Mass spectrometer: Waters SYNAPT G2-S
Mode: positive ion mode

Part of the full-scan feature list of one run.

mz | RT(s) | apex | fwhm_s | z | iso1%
1133.292 | 175 | 4.0e2 | 5 | - | -
252.032 | 175 | 3.9e2 | 4 | - | -
230.102 | 175 | 4.8e2 | 2 | - | -
538.149 | 176 | 5.7e2 | 12 | - | -
1099.303 | 176 | 4.6e2 | 6 | - | -
710.193 | 176 | 3.6e2 | 5 | - | -
537.155 | 177 | 6.3e2 | 4 | - | -
1095.310 | 177 | 3.7e2 | 2 | - | -
983.244 | 177 | 6.0e2 | 2 | - | -
161.044 | 177 | 5.0e2 | 4 | - | -
1171.332 | 178 | 4.2e2 | 5 | - | -
951.256 | 178 | 4.0e2 | 6 | - | -
1025.273 | 179 | 4.7e2 | 6 | - | -
836.224 | 180 | 4.5e2 | 6 | - | -
877.236 | 180 | 4.3e2 | 6 | - | -
515.531 | 180 | 5.1e2 | 5 | - | -
910.244 | 180 | 3.7e2 | 3 | - | -
876.244 | 181 | 7.0e2 | 13 | - | -
1172.324 | 181 | 4.8e2 | 3 | - | -
487.497 | 181 | 4.5e2 | 3 | - | -
279.130 | 181 | 4.5e2 | 2 | - | -
1023.292 | 181 | 7.5e2 | 3 | - | -
1057.253 | 181 | 3.6e2 | 3 | - | -
141.034 | 181 | 5.4e2 | 1 | - | -
951.260 | 182 | 4.0e2 | 4 | - | -
874.260 | 182 | 4.5e2 | 2 | - | -
910.232 | 182 | 5.4e2 | 6 | - | -
876.253 | 182 | 4.6e2 | 2 | - | -
688.175 | 182 | 4.0e2 | 5 | - | -
230.243 | 182 | 3.8e2 | 5 | - | -
427.073 | 183 | 4.5e2 | 2 | - | -
1131.296 | 183 | 5.6e2 | 1 | - | -
284.323 | 183 | 6.3e2 | 5 | - | -
1096.311 | 183 | 4.9e2 | 1 | - | -
836.214 | 183 | 5.5e2 | 11 | - | -
1173.308 | 183 | 4.0e2 | 11 | - | -
1024.278 | 184 | 8.1e2 | 10 | 1 | 56
237.054 | 184 | 6.3e2 | 13 | - | -
103.019 | 184 | 3.9e2 | 6 | - | -
1170.298 | 184 | 3.8e2 | 6 | - | -
1057.271 | 185 | 8.8e2 | 9 | 1 | 23
191.069 | 188 | 7.6e2 | 15 | - | -
252.031 | 188 | 7.2e2 | 14 | 1 | 18
1171.322 | 188 | 5.0e2 | 7 | - | -
751.215 | 188 | 4.3e2 | 8 | - | -
801.227 | 190 | 6.8e2 | 17 | - | -
1056.286 | 190 | 5.3e2 | 2 | - | -
950.273 | 190 | 5.6e2 | 8 | - | -
1172.327 | 190 | 4.0e2 | 6 | - | -
688.193 | 190 | 3.7e2 | 3 | - | -
1025.276 | 191 | 4.4e2 | 6 | - | -
361.088 | 191 | 3.9e2 | 6 | - | -
1169.323 | 191 | 6.9e2 | 5 | - | -
980.267 | 191 | 8.1e2 | 2 | - | -
253.026 | 191 | 6.0e2 | 5 | - | -
909.242 | 191 | 7.6e2 | 8 | 1 | 84
877.238 | 191 | 3.8e2 | 3 | 1 | 38
1095.287 | 192 | 5.4e2 | 2 | - | -
1057.272 | 192 | 8.8e2 | 7 | - | -
240.263 | 192 | 6.9e2 | 4 | - | -
1132.280 | 192 | 6.5e2 | 2 | - | -
984.244 | 192 | 3.8e2 | 6 | - | -
1132.290 | 192 | 4.4e2 | 3 | - | -
911.228 | 193 | 3.9e2 | 1 | - | -
103.019 | 193 | 3.8e2 | 14 | - | -
762.200 | 193 | 7.7e2 | 10 | - | -
1024.289 | 193 | 6.0e2 | 2 | - | -
459.465 | 193 | 7.6e2 | 2 | - | -
447.123 | 193 | 4.9e2 | 5 | - | -
242.279 | 194 | 4.3e2 | 11 | - | -
688.181 | 194 | 7.5e2 | 1 | 1 | 40
802.226 | 194 | 4.4e2 | 9 | - | -
949.276 | 194 | 4.2e2 | 1 | - | -
613.169 | 194 | 6.8e2 | 19 | - | -
550.616 | 194 | 4.9e2 | 8 | 1 | 57
1099.296 | 194 | 4.2e2 | 10 | 1 | 67
1129.300 | 195 | 7.1e2 | 2 | - | -
1131.283 | 195 | 6.6e2 | 10 | - | -
336.092 | 195 | 5.9e2 | 9 | - | -
984.257 | 195 | 5.2e2 | 3 | - | -
129.034 | 195 | 5.2e2 | 9 | - | -
230.100 | 195 | 4.6e2 | 8 | - | -
951.271 | 195 | 4.1e2 | 8 | - | -
687.194 | 195 | 8.0e2 | 4 | - | -
258.273 | 198 | 4.4e2 | 15 | - | -
1129.309 | 199 | 4.2e2 | 5 | - | -
237.051 | 202 | 5.3e2 | 6 | - | -
984.262 | 202 | 5.9e2 | 2 | - | -
1128.300 | 202 | 5.7e2 | 3 | - | -
877.246 | 202 | 5.4e2 | 5 | - | -
355.063 | 202 | 4.4e2 | 6 | - | -
447.122 | 202 | 4.6e2 | 10 | - | -
1171.316 | 203 | 8.6e2 | 17 | - | -
1025.282 | 203 | 5.2e2 | 14 | - | -
1169.317 | 203 | 8.1e2 | 13 | - | -
346.172 | 203 | 7.8e2 | 10 | - | -
983.263 | 203 | 6.5e2 | 2 | - | -
1025.270 | 203 | 6.2e2 | 1 | - | -
253.028 | 203 | 7.3e2 | 9 | - | -
382.916 | 203 | 4.7e2 | 5 | - | -
258.275 | 203 | 4.2e2 | 3 | - | -
762.201 | 204 | 7.8e2 | 8 | - | -
217.045 | 204 | 3.6e2 | 4 | - | -
751.215 | 204 | 3.6e2 | 6 | - | -
308.987 | 204 | 4.6e2 | 5 | - | -
614.169 | 204 | 4.0e2 | 2 | - | -
1098.308 | 205 | 5.0e2 | 3 | - | -
112.894 | 205 | 6.5e2 | 3 | - | -
951.256 | 205 | 5.0e2 | 3 | - | -
877.247 | 205 | 4.3e2 | 2 | - | -
133.029 | 205 | 4.1e2 | 5 | - | -
550.615 | 205 | 6.6e2 | 5 | - | -
950.277 | 205 | 3.6e2 | 4 | - | -
538.151 | 205 | 7.6e2 | 9 | - | -
1130.298 | 206 | 7.3e2 | 3 | - | -
909.248 | 206 | 5.0e2 | 2 | - | -
252.027 | 206 | 4.5e2 | 4 | - | -
1099.297 | 206 | 3.9e2 | 13 | - | -
538.155 | 207 | 6.3e2 | 3 | - | -
92.999 | 207 | 5.2e2 | 9 | - | -
876.245 | 208 | 7.9e2 | 12 | - | -
1170.327 | 208 | 6.2e2 | 4 | - | -
141.034 | 208 | 6.0e2 | 4 | - | -
324.955 | 208 | 3.9e2 | 5 | - | -
538.151 | 208 | 7.3e2 | 1 | - | -
836.219 | 208 | 5.4e2 | 8 | - | -
1025.272 | 208 | 4.8e2 | 1 | - | -
1098.296 | 209 | 7.6e2 | 16 | - | -
362.362 | 209 | 4.1e2 | 6 | - | -
801.238 | 209 | 5.2e2 | 1 | - | -
613.168 | 209 | 7.7e2 | 11 | - | -
519.129 | 209 | 4.2e2 | 5 | - | -
133.029 | 209 | 3.9e2 | 6 | - | -
281.045 | 209 | 3.8e2 | 19 | - | -
909.224 | 211 | 5.0e2 | 6 | - | -
1024.290 | 211 | 5.8e2 | 9 | - | -
1132.298 | 211 | 4.5e2 | 6 | - | -
801.228 | 213 | 7.7e2 | 20 | - | -
236.990 | 213 | 6.9e2 | 8 | - | -
1057.258 | 213 | 5.9e2 | 7 | - | -
311.108 | 213 | 5.7e2 | 3 | - | -
423.232 | 213 | 5.0e2 | 4 | - | -
779.134 | 213 | 3.7e2 | 5 | - | -
461.187 | 214 | 6.1e2 | 4 | - | -
440.255 | 214 | 3.9e2 | 4 | - | -
265.044 | 214 | 8.1e2 | 15 | - | -
1169.307 | 214 | 5.9e2 | 8 | - | -
114.891 | 214 | 4.0e2 | 1 | - | -
1173.319 | 214 | 3.9e2 | 6 | - | -
198.985 | 214 | 3.6e2 | 2 | - | -
463.093 | 214 | 6.0e2 | 2 | - | -
230.243 | 214 | 4.0e2 | 7 | - | -
614.166 | 214 | 3.6e2 | 17 | - | -
334.330 | 215 | 8.3e2 | 15 | - | -
512.404 | 215 | 4.3e2 | 1 | - | -
237.057 | 215 | 6.0e2 | 4 | - | -
874.257 | 215 | 5.3e2 | 3 | - | -
911.239 | 215 | 3.7e2 | 3 | - | -
115.019 | 216 | 8.3e2 | 8 | - | -
1021.291 | 216 | 4.4e2 | 3 | - | -
983.270 | 216 | 3.8e2 | 4 | - | -
1097.305 | 216 | 5.1e2 | 4 | - | -
984.261 | 218 | 4.9e2 | 4 | - | -
191.069 | 219 | 8.1e2 | 29 | - | -
836.208 | 219 | 3.9e2 | 4 | 1 | 79
1059.267 | 219 | 3.8e2 | 6 | - | -
1099.305 | 219 | 3.8e2 | 5 | - | -
427.074 | 219 | 6.6e2 | 7 | - | -
361.085 | 219 | 4.6e2 | 9 | - | -
762.192 | 219 | 3.9e2 | 3 | - | -
240.227 | 219 | 3.7e2 | 6 | - | -
873.235 | 219 | 3.8e2 | 3 | - | -
336.093 | 222 | 4.7e2 | 7 | - | -
411.104 | 223 | 4.5e2 | 2 | - | -
133.029 | 223 | 4.2e2 | 5 | - | -
447.125 | 223 | 4.0e2 | 5 | - | -
836.219 | 223 | 7.2e2 | 24 | - | -
950.262 | 223 | 6.1e2 | 2 | - | -
710.188 | 223 | 5.2e2 | 2 | - | -
1132.298 | 223 | 4.8e2 | 1 | - | -
985.250 | 223 | 4.1e2 | 7 | - | -
261.055 | 223 | 8.2e2 | 18 | - | -
910.235 | 223 | 7.7e2 | 14 | - | -
983.267 | 223 | 6.2e2 | 2 | - | -
263.100 | 224 | 6.2e2 | 20 | - | -
1170.319 | 224 | 3.6e2 | 6 | - | -
835.206 | 224 | 6.7e2 | 2 | - | -
1132.286 | 224 | 5.8e2 | 14 | - | -
1128.274 | 224 | 5.3e2 | 1 | - | -
182.187 | 224 | 4.0e2 | 19 | - | -
1059.264 | 224 | 3.8e2 | 8 | - | -
113.003 | 224 | 3.9e2 | 3 | - | -
947.274 | 225 | 4.3e2 | 3 | - | -
163.039 | 225 | 4.5e2 | 12 | - | -
102.089 | 225 | 3.8e2 | 2 | - | -
427.074 | 225 | 5.1e2 | 4 | - | -
1058.270 | 225 | 8.1e2 | 4 | - | -
688.174 | 225 | 3.6e2 | 5 | - | -
949.267 | 226 | 6.8e2 | 4 | - | -
250.073 | 229 | 4.5e2 | 6 | - | -
